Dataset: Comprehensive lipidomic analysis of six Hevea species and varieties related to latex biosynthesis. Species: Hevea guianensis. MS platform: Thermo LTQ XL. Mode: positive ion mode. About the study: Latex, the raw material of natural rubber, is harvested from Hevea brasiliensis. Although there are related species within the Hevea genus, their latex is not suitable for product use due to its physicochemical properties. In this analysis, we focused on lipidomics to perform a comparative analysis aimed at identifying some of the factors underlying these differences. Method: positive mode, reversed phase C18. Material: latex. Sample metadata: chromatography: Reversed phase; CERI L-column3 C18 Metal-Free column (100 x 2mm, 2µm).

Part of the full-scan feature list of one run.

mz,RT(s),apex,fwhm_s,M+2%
341.1,7,3.1e3,10,-
503.1,8,2.4e3,5,-
355.1,12,5.9e3,7,-
359.0,15,4.2e3,26,-
429.1,17,5.3e3,13,-
1181.1,20,2.2e3,6,-
209.0,21,1.7e3,15,-
341.1,22,3.3e3,4,-
341.1,27,2.6e3,13,-
1142.1,29,2.0e3,8,-
1146.6,30,2.5e3,4,-
299.1,32,4.4e3,54,-
224.9,32,2.1e3,3,-
341.1,33,3.6e3,16,-
415.0,41,5.2e3,39,-
429.1,41,4.1e3,12,-
429.1,44,3.7e3,8,-
416.0,46,1.8e3,8,-
221.1,48,4.7e3,15,-
1146.6,52,3.2e3,13,-
359.0,59,4.2e3,69,-
269.8,59,1.4e3,4,-
341.1,60,3.0e3,13,-
485.4,69,6.8e3,13,-
341.1,69,3.5e3,18,-
499.4,72,6.0e3,20,-
503.1,72,4.4e3,26,-
223.1,72,1.8e3,25,-
643.4,73,3.1e3,11,-
513.4,74,2.3e3,13,-
385.3,77,2.9e3,13,-
341.1,79,3.5e3,21,-
298.2,79,3.5e3,8,-
896.6,85,2.8e3,15,-
299.1,90,4.0e3,15,-
503.1,90,3.8e3,81,-
467.3,90,3.4e3,7,-
221.1,90,2.7e3,16,-
768.5,90,3.7e3,27,-
503.3,91,3.4e3,10,-
1146.6,93,2.2e3,30,-
1106.7,94,3.7e3,80,-
415.0,99,4.8e3,48,-
341.1,102,2.6e3,9,-
281.1,103,2.6e3,7,-
221.1,106,3.9e3,32,-
786.5,106,2.8e3,14,-
503.1,107,3.0e3,5,-
755.5,108,2.3e3,4,-
299.1,110,4.5e3,22,-
1146.6,110,2.9e3,55,-
882.6,111,2.8e3,16,-
225.0,112,1.9e3,6,-
341.1,115,3.3e3,24,-
503.1,122,2.8e3,15,-
225.1,124,1.9e3,6,-
299.1,126,4.8e3,15,-
851.5,132,4.3e3,15,-
221.1,132,3.3e3,6,-
882.6,132,2.6e3,8,-
429.1,141,3.7e3,25,-
415.2,141,3.1e3,10,-
503.1,144,5.9e3,13,-
341.1,144,3.2e3,15,-
415.0,147,5.9e3,70,-
299.1,148,4.4e3,14,-
567.4,152,6.9e3,9,-
503.1,154,5.2e3,5,-
617.4,154,4.9e3,10,-
223.1,154,3.0e3,6,-
299.1,155,4.7e3,64,-
1106.7,156,3.5e3,89,-
1146.6,159,2.5e3,15,-
341.1,159,3.5e3,17,-
503.1,160,4.4e3,4,-
415.2,161,2.5e3,3,-
281.1,161,4.6e3,28,-
221.1,162,4.6e3,30,-
263.1,170,6.7e3,12,-
207.1,170,3.5e3,16,-
209.0,170,1.4e3,14,-
432.2,172,6.1e3,10,-
438.2,172,3.3e3,12,-
341.1,176,3.5e3,9,-
203.1,176,1.7e3,17,-
215.2,176,1.3e3,7,-
341.1,194,3.6e3,13,-
341.1,201,2.9e3,5,-
359.0,203,4.6e3,18,-
416.2,207,4.2e3,21,-
453.2,207,3.2e3,24,-
322.1,207,1.8e3,18,-
429.1,210,4.1e3,60,-
221.1,213,5.1e3,31,-
341.1,213,3.4e3,12,-
429.1,217,4.1e3,3,-
416.2,226,3.0e3,19,-
503.1,227,3.2e3,14,-
429.1,229,3.8e3,43,-
438.2,231,5.8e3,40,-
